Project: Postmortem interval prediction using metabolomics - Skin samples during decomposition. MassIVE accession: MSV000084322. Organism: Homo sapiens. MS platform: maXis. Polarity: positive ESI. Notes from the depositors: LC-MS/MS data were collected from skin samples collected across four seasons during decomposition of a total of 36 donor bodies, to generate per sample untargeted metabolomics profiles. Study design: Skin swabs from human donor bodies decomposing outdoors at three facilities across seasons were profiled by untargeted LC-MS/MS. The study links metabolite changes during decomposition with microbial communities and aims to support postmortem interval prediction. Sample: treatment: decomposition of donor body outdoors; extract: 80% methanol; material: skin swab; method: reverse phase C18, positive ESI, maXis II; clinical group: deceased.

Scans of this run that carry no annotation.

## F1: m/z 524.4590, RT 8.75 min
peak_mz  Intensity
155.100  86
224.204  999
225.206  85
242.210  874
260.209  266
295.230  78
297.237  151
504.428  81
506.436  125
524.462  667

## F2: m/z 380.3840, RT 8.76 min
peak_mz  Intensity
95.087  156
142.155  162
171.121  193
195.107  120
260.189  104
338.263  150
361.276  98
380.379  999

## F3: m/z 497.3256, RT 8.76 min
peak_mz  Intensity
111.115  113
193.167  134
213.150  999
242.211  141
323.269  256
323.298  355
324.291  197
477.386  141
495.364  143
497.332  711

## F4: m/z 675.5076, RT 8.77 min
peak_mz  Intensity
337.103  119
337.231  143
365.111  234
365.129  197
375.301  134
393.321  121
394.309  228
673.456  318
673.505  482
675.511  999

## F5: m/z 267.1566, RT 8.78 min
peak_mz  Intensity
119.081  58
155.111  104
173.080  75
209.120  55
249.100  88
249.150  43
249.175  78
251.186  99
267.155  999

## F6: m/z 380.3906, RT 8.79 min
peak_mz  Intensity
133.092  147
137.149  212
157.105  119
212.194  144
269.204  212
361.234  129
365.217  172
365.357  212
378.386  144
380.393  999

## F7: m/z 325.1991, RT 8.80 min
peak_mz  Intensity
175.137  64
179.165  61
186.182  53
191.136  86
196.109  107
269.145  55
307.326  85
323.184  101
323.284  81
325.194  999

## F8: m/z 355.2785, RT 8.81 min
peak_mz  Intensity
95.081  999
99.074  816
157.122  283
282.254  616
353.190  583

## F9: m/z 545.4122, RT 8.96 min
peak_mz  Intensity
180.986  122
261.148  179
264.198  158
298.249  145
317.214  137
319.220  170
337.115  122
338.104  138
543.421  128
545.418  999

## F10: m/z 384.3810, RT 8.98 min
peak_mz  Intensity
118.975  136
126.028  99
148.027  128
148.064  120
200.199  147
252.183  195
310.351  155
317.001  139
367.383  93
384.378  999

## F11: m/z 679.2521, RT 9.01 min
peak_mz  Intensity
295.195  61
337.105  459
338.106  70
365.094  206
365.137  999
366.138  236
394.310  66
395.303  60
676.531  136
677.519  118

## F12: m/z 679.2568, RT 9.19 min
peak_mz  Intensity
221.197  63
283.265  75
337.102  558
365.139  999
366.140  258
393.301  88
676.520  115
676.553  63
677.520  75
677.564  111

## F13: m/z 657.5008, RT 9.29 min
peak_mz  Intensity
137.075  139
179.114  173
251.224  166
283.263  226
308.256  146
323.289  159
379.310  142
395.292  230
654.483  159
657.503  999

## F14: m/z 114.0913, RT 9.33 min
peak_mz  Intensity
114.021  121
114.056  51
114.088  999

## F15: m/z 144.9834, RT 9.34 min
peak_mz  Intensity
98.092  121
103.943  90
111.080  127
121.968  624
131.965  171
144.980  999

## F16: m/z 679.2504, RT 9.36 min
peak_mz  Intensity
283.264  408
284.267  131
337.103  574
338.110  94
365.136  999
366.144  240
676.497  72
676.533  128
676.601  109
677.508  136

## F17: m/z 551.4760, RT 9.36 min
peak_mz  Intensity
173.117  538
177.124  375
189.113  511
195.130  270
196.142  157
239.239  337
277.215  999
295.193  150
295.229  218
297.240  157

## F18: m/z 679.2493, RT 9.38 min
peak_mz  Intensity
283.264  296
284.265  139
337.104  393
365.137  999
366.141  294
559.392  61
675.528  66
676.523  262
676.614  164
677.519  82

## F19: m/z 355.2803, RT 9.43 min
peak_mz  Intensity
135.082  213
158.187  89
213.134  240
225.133  58
229.137  128
251.238  209
284.130  271
295.266  163
353.226  178
355.279  999

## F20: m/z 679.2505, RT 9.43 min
peak_mz  Intensity
283.264  396
284.258  94
337.106  293
338.115  108
365.063  77
365.136  999
366.144  286
676.528  166
676.602  127
677.609  126

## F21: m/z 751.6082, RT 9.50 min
peak_mz  Intensity
157.104  53
212.192  30
231.202  30
280.273  31
310.285  38
437.144  32
507.394  43
748.670  35
749.541  39
751.611  999

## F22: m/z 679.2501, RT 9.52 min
peak_mz  Intensity
283.264  688
284.239  63
284.268  188
337.103  420
338.110  84
365.133  999
366.141  226
676.601  248
677.484  89
677.603  202

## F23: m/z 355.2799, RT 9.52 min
peak_mz  Intensity
223.052  87
303.222  89
310.315  110
321.222  166
335.260  79
353.172  143
355.283  999

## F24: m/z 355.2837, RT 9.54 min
peak_mz  Intensity
95.047  730
136.996  865
181.123  999
222.054  788
295.215  673
295.251  788
320.275  980
337.226  692
353.188  922
353.234  788

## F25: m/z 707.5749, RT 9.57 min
peak_mz  Intensity
117.096  109
123.120  68
175.124  87
291.227  78
329.185  77
365.136  676
366.135  142
367.122  77
393.299  71
707.583  999

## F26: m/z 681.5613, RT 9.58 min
peak_mz  Intensity
284.271  67
309.278  34
337.102  266
338.111  70
365.135  644
366.143  209
367.136  35
625.378  36
679.504  43
681.560  999

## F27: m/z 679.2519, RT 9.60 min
peak_mz  Intensity
283.265  350
284.278  40
337.037  59
337.108  461
338.094  61
365.135  999
366.145  220
676.496  46
676.607  170
677.616  127

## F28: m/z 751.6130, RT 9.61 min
peak_mz  Intensity
122.097  54
169.148  46
182.089  56
213.154  60
227.189  44
275.228  61
383.136  50
737.640  46
749.652  55
751.606  999

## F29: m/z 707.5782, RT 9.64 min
peak_mz  Intensity
291.099  32
311.285  34
365.087  102
365.136  570
366.136  135
367.145  38
396.030  39
704.520  47
705.532  34
707.588  999

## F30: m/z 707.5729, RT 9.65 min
peak_mz  Intensity
256.185  52
272.893  48
309.278  51
310.275  45
365.137  611
366.137  81
652.547  54
704.648  41
705.623  50
707.579  999

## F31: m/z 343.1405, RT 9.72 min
peak_mz  Intensity
105.029  142
163.035  192
163.075  999
163.133  91
164.055  118
293.033  78
340.994  116
341.249  128
341.278  50

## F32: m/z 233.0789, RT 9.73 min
peak_mz  Intensity
162.109  79
233.078  999

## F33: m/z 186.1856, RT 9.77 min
peak_mz  Intensity
116.089  147
140.990  135
179.973  177
183.006  42
186.184  999

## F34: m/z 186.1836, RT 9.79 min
peak_mz  Intensity
77.080  160
132.967  134
186.185  999

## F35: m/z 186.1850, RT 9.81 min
peak_mz  Intensity
116.096  202
132.969  351
143.937  124
161.971  216
167.113  237
186.186  999

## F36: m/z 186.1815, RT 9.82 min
peak_mz  Intensity
152.787  642
152.971  999

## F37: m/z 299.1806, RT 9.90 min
peak_mz  Intensity
163.105  162
169.155  185
183.098  188
233.077  198
240.134  175
241.091  185
282.106  152
299.181  999

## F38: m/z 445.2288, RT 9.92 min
peak_mz  Intensity
233.076  463
244.932  98
259.036  352
260.817  114
261.111  132
314.950  116
377.337  111
389.179  129
443.335  238
445.226  999

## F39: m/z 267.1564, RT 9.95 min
peak_mz  Intensity
199.041  449
200.005  579
227.031  999
239.011  536
249.141  347
261.731  709
264.987  608

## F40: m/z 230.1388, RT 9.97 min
peak_mz  Intensity
105.032  131
121.043  91
173.870  89
174.901  219
181.980  103
196.136  112
209.038  126
215.010  138
221.041  93
230.139  999

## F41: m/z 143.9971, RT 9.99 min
peak_mz  Intensity
84.950  277
97.100  348
99.102  396
102.973  282
114.916  353
115.970  337
121.967  999
131.968  282
132.945  299
135.962  261

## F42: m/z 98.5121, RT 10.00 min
peak_mz  Intensity
81.930  229
87.007  999
92.925  504
